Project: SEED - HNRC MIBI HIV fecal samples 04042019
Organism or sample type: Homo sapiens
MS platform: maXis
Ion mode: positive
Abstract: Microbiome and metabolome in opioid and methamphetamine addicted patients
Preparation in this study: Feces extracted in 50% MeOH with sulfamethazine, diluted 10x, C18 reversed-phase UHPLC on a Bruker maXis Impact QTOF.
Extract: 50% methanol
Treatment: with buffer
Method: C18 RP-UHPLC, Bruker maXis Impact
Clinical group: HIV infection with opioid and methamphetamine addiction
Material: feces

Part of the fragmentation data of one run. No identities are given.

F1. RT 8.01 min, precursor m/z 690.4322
690.4312 <100%>
133.0876 <6%>
89.0613 <4%>
552.5482 <4%>
553.5469 <3%>
177.1132 <3%>
550.5618 <3%>
687.4272 <2%>
551.5503 <2%>
687.9089 <2%>

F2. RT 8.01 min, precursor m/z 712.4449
712.4449 <100%>
306.2825 <63%>
668.9178 <15%>
669.4152 <10%>
436.3385 <6%>
307.2893 <6%>
314.2827 <5%>
437.3540 <5%>
668.4118 <4%>
282.2811 <4%>

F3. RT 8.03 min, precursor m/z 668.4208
668.4194 <100%>
89.0614 <4%>
665.4293 <3%>
133.0876 <3%>
177.0916 <2%>
403.2860 <2%>
239.1089 <1%>
554.3332 <1%>
256.8235 <1%>
109.1026 <1%>

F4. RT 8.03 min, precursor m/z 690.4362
690.4318 <100%>
552.5424 <15%>
646.9061 <14%>
550.5643 <12%>
646.4085 <7%>
553.5507 <5%>
687.4915 <5%>
519.2726 <4%>
551.5755 <4%>
195.0066 <4%>

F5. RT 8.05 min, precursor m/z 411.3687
109.1031 <100%>
175.1507 <82%>
161.1348 <82%>
133.1032 <76%>
95.0878 <75%>
107.0885 <64%>
189.1659 <62%>
121.1032 <60%>
135.1193 <59%>
203.1829 <58%>

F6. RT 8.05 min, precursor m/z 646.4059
646.4056 <100%>
507.4883 <3%>
276.1186 <2%>
643.9177 <2%>
611.4350 <2%>
233.1894 <2%>
644.4444 <2%>
89.0618 <1%>

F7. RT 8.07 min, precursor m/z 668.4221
668.4204 <100%>
156.0126 <12%>
133.0888 <10%>
128.9557 <7%>
624.3842 <7%>
666.4195 <7%>

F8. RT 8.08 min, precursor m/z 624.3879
622.0316 <100%>
540.0096 <11%>
477.9906 <5%>
558.0228 <4%>
624.3870 <4%>
475.9960 <3%>
455.9887 <2%>
393.9736 <2%>
541.0110 <2%>
415.9748 <1%>

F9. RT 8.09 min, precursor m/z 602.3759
602.3740 <100%>
133.0870 <4%>
485.3674 <2%>
213.0913 <2%>
89.0615 <2%>
233.1915 <2%>
487.3807 <2%>
177.0937 <2%>

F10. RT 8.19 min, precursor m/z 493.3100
493.3127 <100%>
449.3385 <10%>
467.3424 <8%>
491.3172 <4%>
301.2175 <4%>
491.3997 <4%>
491.2443 <4%>
201.1661 <4%>

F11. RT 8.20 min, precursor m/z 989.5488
989.5483 <100%>
830.4579 <1%>
877.4996 <1%>
987.5392 <1%>
987.6409 <1%>
879.5013 <1%>

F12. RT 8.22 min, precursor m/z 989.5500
989.5478 <100%>
877.4918 <1%>
987.5367 <1%>
113.0617 <1%>
830.4602 <1%>
301.2128 <1%>
878.4966 <1%>
142.0260 <1%>

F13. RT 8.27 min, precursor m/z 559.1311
559.1310 <100%>
301.2139 <23%>
357.0706 <18%>
557.4549 <15%>
287.0065 <13%>
356.0687 <12%>
557.3500 <12%>
225.0463 <11%>
223.0638 <9%>
301.0594 <9%>

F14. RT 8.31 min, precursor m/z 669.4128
669.4188 <100%>
667.5721 <27%>
667.4108 <4%>
635.4419 <3%>
123.1198 <3%>
178.0950 <2%>
556.3509 <2%>
613.4510 <2%>

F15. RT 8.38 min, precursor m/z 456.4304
456.4297 <100%>
414.4081 <48%>
415.4126 <16%>
95.0849 <8%>
121.1024 <6%>
454.4160 <6%>
97.1037 <5%>
397.3794 <4%>

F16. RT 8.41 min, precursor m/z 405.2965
360.3239 <100%>
339.2211 <52%>
293.1365 <44%>
361.3274 <44%>
321.2117 <34%>
81.0716 <17%>
109.1034 <16%>

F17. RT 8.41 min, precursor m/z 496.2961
493.3125 <100%>
496.2941 <80%>
494.3167 <51%>
140.0707 <7%>
493.2349 <6%>
187.0391 <5%>

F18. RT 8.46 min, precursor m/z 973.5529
973.5530 <100%>
861.5050 <1%>
862.5093 <1%>
817.5137 <1%>

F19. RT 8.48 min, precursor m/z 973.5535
973.5542 <100%>
861.5032 <2%>
862.5054 <1%>
817.5105 <1%>

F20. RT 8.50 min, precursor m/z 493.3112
493.3137 <100%>
292.1856 <16%>
421.3289 <4%>
129.1038 <3%>
291.2129 <3%>

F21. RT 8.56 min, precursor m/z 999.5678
999.5704 <100%>
996.5309 <4%>
997.5408 <3%>
995.5342 <2%>
887.5214 <2%>
888.5092 <1%>
997.6399 <1%>
997.6989 <1%>
175.1332 <1%>

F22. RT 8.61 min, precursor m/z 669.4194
669.4175 <100%>
654.5488 <14%>
637.4498 <5%>
667.4030 <5%>
667.9035 <5%>
655.5425 <4%>
495.4944 <3%>
494.5009 <3%>
351.1550 <3%>
203.1792 <3%>

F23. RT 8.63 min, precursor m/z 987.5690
987.5703 <100%>
612.1790 <4%>
931.4684 <3%>
932.4670 <2%>
985.5584 <1%>
875.5112 <1%>
613.1796 <1%>
876.5292 <1%>
831.5338 <1%>
629.2107 <1%>

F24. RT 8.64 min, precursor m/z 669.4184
669.4195 <100%>
654.5455 <7%>
667.9060 <6%>
494.4960 <5%>
667.3970 <5%>
285.2417 <3%>
655.5574 <3%>
264.2683 <3%>
495.4909 <3%>
335.1575 <2%>

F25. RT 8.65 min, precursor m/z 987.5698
987.5692 <100%>
612.1841 <2%>
985.5626 <1%>
875.5262 <1%>
931.4584 <1%>
831.5293 <1%>
876.5299 <1%>
113.0609 <1%>

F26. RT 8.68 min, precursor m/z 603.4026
603.3993 <100%>
397.2716 <92%>
398.2724 <32%>
229.1202 <28%>
230.1233 <8%>
399.2784 <4%>
359.2856 <3%>
358.2783 <2%>
601.3411 <2%>
162.1372 <2%>

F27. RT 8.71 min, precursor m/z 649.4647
649.4623 <100%>
646.3993 <25%>
646.9022 <11%>
647.4034 <8%>
546.8389 <4%>
277.2151 <4%>
191.0698 <3%>
315.2324 <3%>
507.4765 <3%>
647.9161 <2%>

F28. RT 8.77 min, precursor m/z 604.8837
604.8837 <100%>
602.3696 <26%>
602.8687 <17%>
601.8777 <7%>
503.3114 <5%>
502.8218 <4%>
601.3843 <4%>
298.2324 <4%>
133.0852 <3%>
177.1115 <3%>

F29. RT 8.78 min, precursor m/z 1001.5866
1001.5842 <100%>
999.5681 <2%>
889.5352 <1%>
890.5339 <1%>
845.5417 <1%>

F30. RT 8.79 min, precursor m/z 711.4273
711.4274 <100%>
306.2768 <11%>
277.2148 <5%>
355.2114 <4%>
233.1910 <3%>
567.5467 <3%>
709.4529 <3%>
289.1693 <3%>
304.2667 <2%>
708.4738 <2%>
